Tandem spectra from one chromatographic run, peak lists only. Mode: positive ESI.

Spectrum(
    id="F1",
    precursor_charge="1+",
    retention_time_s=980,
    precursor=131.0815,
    mz=[69.9942, 78.9995, 88.0048, 97.0101, 111.0205, 115.9643, 116.9721],
    intensity=[36, 233, 1000, 81, 69, 132, 38]
)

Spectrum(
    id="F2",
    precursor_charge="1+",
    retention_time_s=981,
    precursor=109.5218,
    mz=[65.9929, 68.0501, 68.9941, 69.0454, 72.9378, 77.0017, 77.9994, 86.0068, 87.0046, 89.0088],
    intensity=[22, 44, 35, 80, 27, 34, 1000, 26, 960, 27]
)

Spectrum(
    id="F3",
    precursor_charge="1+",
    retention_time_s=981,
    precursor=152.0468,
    mz=[69.9941, 78.9995, 88.0048, 91.0092, 97.0100, 100.0143, 111.0206, 115.9643, 116.9722, 133.9747, 138.9800, 139.9879],
    intensity=[37, 233, 1000, 38, 136, 96, 811, 147, 34, 83, 102, 20]
)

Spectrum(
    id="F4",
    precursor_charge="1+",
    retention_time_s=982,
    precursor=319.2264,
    mz=[57.0705, 132.9412, 194.8262, 201.9238, 208.0256, 217.1589, 219.1740, 231.0578, 233.1902, 235.1690, 277.2163, 287.1027, 319.2256],
    intensity=[104, 78, 57, 54, 65, 61, 1000, 55, 109, 178, 78, 74, 672]
)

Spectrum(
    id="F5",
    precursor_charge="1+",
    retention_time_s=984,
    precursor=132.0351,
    mz=[65.9124, 78.9995, 79.9972, 88.0048, 89.0024, 91.0090, 97.0099, 98.0075, 100.0110, 100.0143, 111.0204, 112.0184, 115.9644, 116.9721, 117.9596, 118.9676],
    intensity=[22, 156, 117, 1000, 554, 34, 136, 64, 23, 72, 70, 108, 114, 85, 66, 23]
)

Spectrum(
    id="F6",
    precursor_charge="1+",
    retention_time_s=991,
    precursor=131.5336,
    mz=[56.9056, 72.9056, 78.9996, 88.0048, 91.0090, 97.0099, 111.0206, 115.9642, 116.9722],
    intensity=[21, 24, 286, 1000, 36, 104, 99, 129, 49]
)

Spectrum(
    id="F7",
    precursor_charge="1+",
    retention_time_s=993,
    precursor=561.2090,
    mz=[116.1396, 160.0602, 176.0903, 215.7703, 215.7848, 287.0910, 374.9105, 411.0502, 417.0999, 451.1552, 461.1398, 479.1512, 485.1576, 497.1621, 513.1529, 515.2061, 520.1788, 528.1763, 528.2164, 543.2014, 561.2039],
    intensity=[53, 62, 57, 93, 213, 74, 63, 75, 76, 85, 235, 431, 107, 123, 102, 94, 317, 76, 88, 1000, 138]
)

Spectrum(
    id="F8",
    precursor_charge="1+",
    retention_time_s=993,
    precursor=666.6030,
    mz=[121.0137, 137.0086, 153.0034, 155.0190, 171.0139, 178.0350, 184.0731, 194.0297, 389.2899, 391.3056, 397.0728, 414.3207, 643.5876],
    intensity=[36, 202, 394, 251, 1000, 51, 92, 87, 35, 297, 22, 54, 308]
)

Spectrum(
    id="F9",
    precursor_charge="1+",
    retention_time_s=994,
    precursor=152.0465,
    mz=[69.9941, 78.9995, 88.0048, 91.0091, 97.0100, 100.0144, 111.0206, 115.9643, 116.9722, 133.9748, 138.9801, 139.9881],
    intensity=[29, 171, 1000, 30, 133, 94, 837, 131, 37, 81, 103, 31]
)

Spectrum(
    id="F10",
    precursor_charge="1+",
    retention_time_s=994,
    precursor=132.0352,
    mz=[67.0212, 78.0803, 78.9995, 79.9973, 83.0485, 88.0048, 89.0025, 92.0608, 97.0100, 98.0076, 100.0105, 100.0142, 111.0208, 112.0182, 115.9642, 116.9719, 117.9596],
    intensity=[27, 29, 162, 117, 32, 1000, 738, 32, 100, 106, 24, 73, 153, 109, 150, 91, 84]
)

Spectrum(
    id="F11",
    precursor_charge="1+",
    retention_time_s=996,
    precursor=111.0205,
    mz=[70.0658, 77.9993, 78.9996, 84.0352, 88.0047, 97.0102, 97.0457, 101.9381],
    intensity=[397, 75, 401, 50, 1000, 68, 44, 45]
)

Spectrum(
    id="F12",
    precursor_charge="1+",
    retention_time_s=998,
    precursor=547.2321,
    mz=[76.0376, 215.8468, 215.8598, 286.2570, 290.2509, 299.1944, 337.3299, 486.2036, 511.2106, 514.1991, 529.2227],
    intensity=[43, 163, 56, 42, 47, 58, 44, 59, 102, 53, 1000]
)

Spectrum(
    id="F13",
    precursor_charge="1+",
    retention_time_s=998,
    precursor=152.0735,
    mz=[69.9941, 78.9995, 88.0048, 91.0092, 97.0100, 100.0144, 111.0206, 115.9644, 116.9722, 133.9748, 138.9801, 152.0736],
    intensity=[34, 220, 1000, 37, 128, 103, 808, 127, 33, 95, 87, 22]
)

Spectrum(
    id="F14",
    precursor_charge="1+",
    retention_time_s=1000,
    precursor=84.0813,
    mz=[56.0502, 57.0535, 67.0298, 84.0813],
    intensity=[970, 1000, 101, 119]
)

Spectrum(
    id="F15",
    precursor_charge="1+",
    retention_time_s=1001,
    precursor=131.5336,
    mz=[55.0208, 75.9948, 78.9994, 88.0048, 91.0092, 97.0100, 101.9267, 111.0206, 115.9642, 116.9718],
    intensity=[42, 51, 220, 1000, 42, 95, 52, 95, 131, 37]
)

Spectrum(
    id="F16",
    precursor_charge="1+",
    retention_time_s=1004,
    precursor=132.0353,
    mz=[54.0508, 78.9995, 79.9972, 82.0530, 88.0048, 89.0025, 97.0100, 98.0076, 100.0106, 100.0142, 111.0206, 112.0182, 115.9643, 116.9720, 117.9597, 118.9673],
    intensity=[22, 125, 101, 40, 1000, 562, 112, 84, 42, 59, 130, 155, 139, 74, 90, 38]
)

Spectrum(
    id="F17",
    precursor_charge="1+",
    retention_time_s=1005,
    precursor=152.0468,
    mz=[69.9941, 78.9995, 88.0048, 91.0091, 97.0100, 100.0143, 111.0206, 115.9643, 116.9722, 133.9747, 138.9800, 139.9881],
    intensity=[47, 224, 1000, 34, 129, 81, 822, 149, 32, 90, 107, 33]
)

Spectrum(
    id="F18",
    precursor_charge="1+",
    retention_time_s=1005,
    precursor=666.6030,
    mz=[121.0140, 137.0086, 153.0034, 155.0189, 162.0402, 171.0139, 184.0738, 194.0303, 389.2886, 391.3056, 407.3009, 414.3216, 625.5784, 643.5872],
    intensity=[51, 216, 422, 215, 25, 1000, 27, 85, 50, 366, 37, 31, 37, 363]
)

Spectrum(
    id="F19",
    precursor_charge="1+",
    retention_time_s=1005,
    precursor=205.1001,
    mz=[72.9377, 85.0766, 113.9641, 121.9661, 131.9744, 139.9767, 150.1833, 154.9903, 162.9927, 164.0931, 182.0236, 205.1002],
    intensity=[37, 47, 530, 33, 121, 80, 25, 158, 55, 31, 69, 1000]
)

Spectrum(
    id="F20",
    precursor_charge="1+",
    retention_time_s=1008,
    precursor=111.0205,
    mz=[59.0309, 60.0248, 70.0658, 77.9994, 78.9995, 87.0047, 88.0048, 97.0101, 101.9737],
    intensity=[34, 34, 329, 69, 297, 73, 1000, 73, 43]
)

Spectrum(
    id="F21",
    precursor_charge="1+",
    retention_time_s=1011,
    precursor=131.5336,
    mz=[78.9996, 88.0048, 97.0100, 111.0206, 115.9644, 116.9723],
    intensity=[250, 1000, 79, 81, 133, 55]
)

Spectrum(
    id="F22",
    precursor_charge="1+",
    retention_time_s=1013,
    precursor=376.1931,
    mz=[111.1435, 114.9996, 140.0372, 224.9652, 235.7847, 283.1158, 331.1343, 333.1512, 335.1665, 353.1779, 376.1928],
    intensity=[26, 25, 26, 24, 26, 28, 92, 251, 1000, 38, 158]
)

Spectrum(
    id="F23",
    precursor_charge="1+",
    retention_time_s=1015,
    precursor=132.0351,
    mz=[60.9728, 78.9995, 79.9971, 82.0531, 83.0483, 88.0048, 89.0025, 97.0101, 98.0078, 99.0020, 100.0143, 109.0153, 109.9384, 111.0206, 112.0183, 115.9644, 116.9719, 117.9597],
    intensity=[23, 171, 81, 35, 44, 1000, 558, 147, 65, 22, 93, 32, 23, 164, 91, 120, 70, 75]
)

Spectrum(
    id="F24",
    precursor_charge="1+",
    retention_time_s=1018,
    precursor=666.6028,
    mz=[121.0141, 137.0086, 141.0526, 153.0036, 155.0192, 156.9986, 171.0139, 172.9926, 194.0304, 389.2902, 391.3059, 414.3220, 487.3383, 577.0665, 643.5879],
    intensity=[46, 171, 20, 390, 214, 27, 1000, 29, 84, 28, 301, 41, 23, 22, 251]
)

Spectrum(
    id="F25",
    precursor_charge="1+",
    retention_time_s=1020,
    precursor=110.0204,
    mz=[68.0501, 69.0455, 72.9377, 77.9994, 87.0046, 110.0206],
    intensity=[25, 63, 24, 1000, 705, 20]
)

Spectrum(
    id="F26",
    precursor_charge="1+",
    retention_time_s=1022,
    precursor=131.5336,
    mz=[69.9942, 78.9996, 88.0048, 97.0099, 111.0205, 115.9645, 116.9723],
    intensity=[27, 173, 1000, 100, 109, 139, 51]
)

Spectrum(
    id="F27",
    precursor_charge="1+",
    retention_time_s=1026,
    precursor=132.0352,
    mz=[78.9996, 79.9972, 82.0530, 83.0484, 86.0968, 87.0025, 88.0048, 88.8971, 89.0025, 90.9378, 95.0095, 97.0100, 98.0078, 100.0143, 109.0154, 111.0206, 112.0183, 115.9643, 116.9721, 117.0940, 117.9596],
    intensity=[147, 138, 49, 31, 35, 28, 1000, 30, 720, 32, 28, 184, 132, 106, 48, 207, 172, 179, 99, 30, 65]
)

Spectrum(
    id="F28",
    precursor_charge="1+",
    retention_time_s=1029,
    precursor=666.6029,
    mz=[121.0139, 137.0085, 140.1811, 153.0035, 155.0191, 171.0140, 178.0352, 194.0304, 389.2910, 391.3058, 414.3216, 578.8097, 625.5803, 643.5880],
    intensity=[37, 194, 21, 423, 174, 1000, 37, 81, 34, 291, 41, 22, 27, 296]
)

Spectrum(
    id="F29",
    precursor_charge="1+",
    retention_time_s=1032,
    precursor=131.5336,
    mz=[63.9122, 78.9997, 79.0019, 82.0532, 88.0048, 97.0100, 97.9140, 111.0206, 115.9645, 116.9722, 127.8769],
    intensity=[27, 172, 30, 27, 1000, 110, 29, 130, 180, 82, 33]
)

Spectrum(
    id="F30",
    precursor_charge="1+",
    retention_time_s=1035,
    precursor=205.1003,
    mz=[53.0775, 54.9587, 72.9377, 85.0765, 113.9640, 131.9746, 139.9768, 154.9904, 162.9928, 164.0436, 182.0235, 184.9287, 187.0898, 205.1001],
    intensity=[30, 30, 45, 70, 782, 161, 136, 177, 58, 36, 47, 34, 33, 1000]
)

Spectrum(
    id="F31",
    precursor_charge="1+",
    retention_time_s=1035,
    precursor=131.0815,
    mz=[60.9694, 78.9995, 79.8874, 82.9108, 88.0048, 97.0098, 99.0100, 111.0206, 115.9644],
    intensity=[26, 147, 27, 25, 1000, 167, 72, 132, 136]
)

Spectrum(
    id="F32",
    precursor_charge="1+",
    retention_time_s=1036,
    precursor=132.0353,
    mz=[78.9996, 79.9972, 80.9924, 82.0530, 83.0482, 88.0048, 89.0025, 96.9908, 97.0100, 98.0077, 100.0106, 100.0143, 111.0205, 112.0183, 115.9644, 116.9722, 117.9597],
    intensity=[146, 90, 36, 67, 53, 1000, 705, 32, 173, 118, 37, 55, 211, 158, 179, 86, 94]
)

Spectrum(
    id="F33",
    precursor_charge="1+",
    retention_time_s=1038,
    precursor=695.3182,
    mz=[59.0611, 178.0003, 219.8307, 559.2349, 587.2280, 619.2556, 637.2658],
    intensity=[163, 58, 49, 1000, 160, 858, 352]
)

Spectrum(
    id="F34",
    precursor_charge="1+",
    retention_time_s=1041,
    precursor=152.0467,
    mz=[69.9942, 78.9995, 82.0532, 88.0048, 91.0090, 97.0100, 97.0764, 100.0143, 109.0765, 110.0716, 111.0206, 111.0920, 115.9643, 116.9722, 133.9748, 135.0918, 138.9801, 139.9881],
    intensity=[34, 248, 23, 1000, 32, 132, 26, 91, 41, 28, 812, 49, 132, 44, 89, 21, 93, 20]
)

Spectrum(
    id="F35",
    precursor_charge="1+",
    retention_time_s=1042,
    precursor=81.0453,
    mz=[54.0346, 79.0548, 81.0454],
    intensity=[1000, 57, 958]
)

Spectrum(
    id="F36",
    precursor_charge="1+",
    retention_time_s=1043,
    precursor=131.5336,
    mz=[77.0872, 78.9996, 88.0048, 111.0207, 115.9645],
    intensity=[57, 211, 1000, 117, 229]
)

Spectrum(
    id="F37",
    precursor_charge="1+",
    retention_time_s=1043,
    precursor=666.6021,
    mz=[121.0137, 137.0086, 153.0035, 155.0192, 171.0140, 178.0354, 194.0299, 220.7915, 389.2908, 391.3058, 407.3000, 414.3217, 625.5798, 643.5869],
    intensity=[32, 194, 462, 243, 1000, 52, 101, 21, 36, 364, 22, 54, 52, 320]
)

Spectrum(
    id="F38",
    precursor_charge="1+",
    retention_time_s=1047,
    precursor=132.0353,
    mz=[51.9610, 58.0658, 78.9405, 78.9995, 79.9973, 82.0532, 88.0048, 89.0025, 91.0093, 97.0100, 98.0079, 100.0144, 105.1384, 111.0207, 112.0183, 115.9644, 116.9721, 117.9597],
    intensity=[21, 30, 24, 209, 80, 28, 1000, 686, 40, 145, 117, 88, 23, 196, 237, 139, 90, 74]
)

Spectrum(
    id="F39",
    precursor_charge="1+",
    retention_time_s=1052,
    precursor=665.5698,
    mz=[53.0242, 63.0587, 87.9956, 111.1346, 143.1057, 216.2525, 230.8248, 354.0290, 665.5696],
    intensity=[52, 55, 57, 52, 57, 198, 54, 54, 1000]
)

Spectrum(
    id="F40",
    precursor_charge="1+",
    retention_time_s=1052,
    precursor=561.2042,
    mz=[69.0707, 197.0962, 213.0910, 225.0910, 243.1017, 285.0213, 287.0359, 297.0219, 299.0002, 299.0371, 301.0166, 313.0163, 315.0316, 317.0468, 329.0099, 330.9901, 331.0264, 343.0262, 347.0214, 361.0369, 361.2162, 372.9989, 384.0530, 389.2105, 399.0883, 402.0642, 409.0719, 425.0800, 451.1583, 461.1423, 469.1698, 479.1518, 497.1626, 520.1782, 538.1892, 561.2060],
    intensity=[39, 49, 485, 68, 514, 34, 58, 43, 37, 86, 50, 115, 93, 72, 31, 36, 104, 444, 51, 784, 36, 31, 456, 51, 31, 120, 31, 94, 31, 76, 29, 711, 527, 1000, 342, 311]
)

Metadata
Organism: Gossypium
MS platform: Q Exactive
Preparation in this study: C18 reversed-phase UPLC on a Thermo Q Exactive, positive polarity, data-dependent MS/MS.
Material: cotton leaves
Method: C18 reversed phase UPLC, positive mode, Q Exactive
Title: Massive Cotton pos gutcontent faeces
